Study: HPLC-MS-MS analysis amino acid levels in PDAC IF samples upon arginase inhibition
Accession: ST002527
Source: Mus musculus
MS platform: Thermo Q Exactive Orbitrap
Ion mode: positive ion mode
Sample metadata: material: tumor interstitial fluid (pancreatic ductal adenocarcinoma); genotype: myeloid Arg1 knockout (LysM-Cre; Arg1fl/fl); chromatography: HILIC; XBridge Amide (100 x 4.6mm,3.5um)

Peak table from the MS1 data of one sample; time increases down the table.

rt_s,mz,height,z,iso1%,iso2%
322,128.1069,4.8e4,-,-,-
324,286.3100,9.4e5,1,20,-
324,228.2683,9.3e5,1,17,-
324,454.3885,7.5e5,1,36,-
324,302.3049,6.7e5,1,17,-
324,372.3466,6.3e5,1,21,-
324,476.3058,6.2e5,1,24,-
324,258.2789,5.3e5,-,-,-
324,450.3576,3.4e5,1,26,-
324,214.2528,2.7e5,-,-,-
324,270.3152,2.3e5,-,-,-
324,476.3719,2.1e5,-,-,-
324,238.1646,2.1e5,-,-,-
324,408.2226,2.0e5,-,-,-
324,242.2840,1.9e5,-,-,-
324,200.2370,1.8e5,-,-,-
324,335.2208,1.7e5,-,-,-
324,314.3412,1.4e5,-,-,-
324,299.1489,1.3e5,-,-,-
324,354.2743,1.2e5,-,-,-
324,272.2947,1.2e5,-,-,-
324,446.3247,1.2e5,-,-,-
324,318.2784,1.1e5,-,-,-
324,369.3831,1.0e5,-,-,-
324,185.1282,1.0e5,-,-,-
324,348.3251,1.0e5,-,-,-
324,438.3411,9.5e4,-,-,-
324,440.3727,9.3e4,-,-,-
324,401.1925,9.2e4,-,-,-
324,372.2743,9.0e4,-,-,-
324,274.2737,8.5e4,-,-,-
324,358.2275,8.2e4,-,-,-
324,192.1713,7.9e4,-,-,-
324,195.1126,7.6e4,-,-,-
324,268.2632,7.6e4,-,-,-
324,472.3416,7.5e4,-,-,-
324,312.3617,7.1e4,-,-,-
324,464.3851,7.1e4,-,-,-
324,403.2081,6.0e4,-,-,-
324,466.3725,5.8e4,-,-,-
324,459.2710,5.6e4,-,-,-
324,146.0599,4.5e4,-,-,-
325,432.2795,9.4e5,1,19,-
325,453.2086,8.4e5,1,16,-
325,409.1825,7.3e5,1,17,-
325,452.3726,6.4e5,1,28,-
325,414.3568,6.1e5,1,27,-
325,497.2349,4.7e5,1,20,-
325,283.1747,4.5e5,-,-,-
325,484.4356,3.6e5,1,26,-
325,422.3253,3.5e5,1,28,-
325,480.4040,2.6e5,1,25,-
325,401.2611,2.4e5,2,38,-
325,192.1499,2.4e5,-,-,-
325,123.0497,2.1e5,-,-,-
325,379.2481,2.0e5,-,-,-
325,482.4204,1.8e5,-,-,-
325,285.2898,1.7e5,-,-,-
325,371.3261,1.6e5,-,-,-
325,442.3883,1.6e5,-,-,-
325,184.0732,1.6e5,-,-,-
325,412.3414,1.2e5,-,-,-
325,274.1912,1.1e5,-,-,-
325,86.0599,9.4e4,-,-,-
325,270.2789,8.6e4,-,-,-
325,327.2004,8.1e4,-,-,-
325,244.1655,8.0e4,-,-,-
325,241.1909,7.4e4,-,-,-
327,321.1304,1.0e6,1,13,7
327,463.1250,9.3e5,1,16,14
327,365.1566,8.7e5,1,13,-
327,230.1150,7.3e5,1,9,7
327,447.1511,6.0e5,1,19,-
327,483.2223,5.9e5,1,20,7
327,386.3259,3.6e5,1,23,-
327,305.1566,2.0e5,-,-,-
327,423.2740,1.8e5,2,60,-
327,177.1119,1.6e5,-,-,-
327,185.1647,1.5e5,-,-,-
327,445.7884,1.3e5,-,-,-
327,431.1771,1.2e5,-,-,-
327,253.1754,1.1e5,-,-,-
327,297.2015,1.0e5,-,-,-
327,349.1825,1.0e5,-,-,-
327,144.1017,9.1e4,-,-,-
327,204.1053,9.0e4,-,-,-
327,288.2530,8.9e4,-,-,-
327,393.2085,7.0e4,-,-,-
327,108.0573,4.5e4,-,-,-
328,261.1306,6.8e5,1,9,-
328,467.3002,2.5e5,2,43,-
328,133.0858,2.3e5,-,-,-
328,489.3134,2.2e5,2,52,-
328,155.1541,1.0e5,-,-,-
328,316.2839,4.6e4,-,-,-
328,186.2214,4.5e4,-,-,-
328,250.2010,4.0e4,-,-,-
330,124.0523,7.5e5,-,-,-
330,164.0817,4.1e5,-,-,-
330,212.9382,2.7e5,-,-,-
330,196.9642,1.5e5,-,-,-
330,80.0494,1.2e5,-,-,-
330,496.2714,9.4e4,-,-,-
330,492.3674,9.0e4,-,-,-
330,440.3083,7.6e4,-,-,-
330,79.0412,7.6e4,-,-,-
330,66.0339,7.1e4,-,-,-
330,174.1124,6.7e4,-,-,-
331,394.2943,7.4e5,1,22,-
331,494.3595,2.9e5,1,19,-
331,253.1325,2.7e5,-,-,-
331,467.2482,2.7e5,1,20,-
331,89.0596,2.2e5,-,-,-
331,318.2995,2.2e5,1,24,-
331,206.1385,1.9e5,-,-,-
331,228.1726,1.8e5,-,-,-
331,119.0602,1.5e5,-,-,-
331,399.2462,8.1e4,-,-,-
331,332.2611,6.4e4,-,-,-
331,374.3622,5.8e4,-,-,-
331,482.2920,5.3e4,-,-,-
332,208.1541,5.8e5,1,12,-
332,123.0602,4.4e5,-,-,-
332,67.0417,2.7e5,-,-,-
332,272.1853,1.7e5,-,-,-
332,410.2655,1.3e5,-,-,-
332,123.0458,9.9e4,-,-,-
332,228.2319,7.8e4,-,-,-
332,488.3360,7.5e4,-,-,-
332,412.2681,6.1e4,-,-,-
332,98.0712,4.4e4,-,-,-
332,256.1903,4.2e4,-,-,-
334,329.3156,7.7e5,1,21,-
334,217.1464,2.6e5,-,-,-
334,392.2787,1.3e5,-,-,-
334,183.1854,1.0e5,-,-,-
334,120.0556,9.8e4,-,-,-
334,219.1433,9.0e4,-,-,-
334,324.2639,4.9e4,-,-,-
334,105.0658,4.5e4,-,-,-
335,176.9922,2.5e5,-,-,-
335,192.9662,2.3e5,-,-,-
335,441.3311,1.4e5,1,34,-
335,492.3437,9.1e4,-,-,-
335,464.2827,7.8e4,-,-,-
335,161.0183,7.2e4,-,-,-
335,282.2169,5.4e4,-,-,-
335,248.1697,4.8e4,-,-,-
335,82.0417,4.7e4,-,-,-
337,262.0742,1.3e5,-,-,-
337,111.0552,1.1e5,-,-,-
337,172.1331,1.1e5,-,-,-
337,266.0812,5.9e4,-,-,-
337,211.0129,5.2e4,-,-,-
337,245.1148,4.6e4,-,-,-
337,197.0895,4.0e4,-,-,-
338,244.1905,8.2e5,1,15,-
338,302.2433,2.6e5,1,16,-
338,282.1462,1.5e5,-,-,-
338,266.1725,1.5e5,-,-,-
338,284.0559,1.3e5,-,-,-
338,300.0299,8.0e4,-,-,-
338,240.2319,5.7e4,-,-,-
339,343.2948,5.0e5,1,19,-
339,357.2854,4.2e5,1,16,-
339,218.9430,3.1e5,-,-,-
339,226.1799,3.0e5,-,-,-
339,472.3989,2.9e5,1,30,-
339,96.9217,2.8e5,-,-,-
339,118.0660,1.8e5,-,-,-
339,490.3287,1.5e5,-,-,-
339,114.8926,1.3e5,-,-,-
339,381.2508,1.0e5,-,-,-
339,98.9186,9.0e4,-,-,-
339,473.2637,8.1e4,-,-,-
339,288.0630,7.2e4,-,-,-
339,186.9951,6.6e4,-,-,-
339,186.9880,5.4e4,-,-,-
341,298.0964,6.8e5,1,15,4
341,331.2045,2.8e5,1,23,-
341,488.3108,1.2e5,-,-,-
341,389.2574,8.1e4,-,-,-
341,381.2148,7.6e4,-,-,-
341,358.2943,6.8e4,-,-,-
341,303.2386,6.7e4,-,-,-
341,153.0900,5.3e4,-,-,-
341,390.2625,4.6e4,-,-,-
341,245.1860,4.5e4,-,-,-
341,229.1989,4.0e4,-,-,-
342,368.2789,7.8e5,1,24,-
342,343.2585,5.6e5,1,24,-
342,401.3116,2.8e5,1,20,-
342,335.2115,1.1e5,-,-,-
342,470.3836,7.8e4,-,-,-
345,221.1695,5.7e4,-,-,-
345,302.1754,4.4e4,-,-,-
347,184.0729,1.3e5,-,-,-
347,122.9643,6.2e4,-,-,-
348,452.3131,2.5e5,1,24,-
348,304.2226,1.7e5,-,-,-
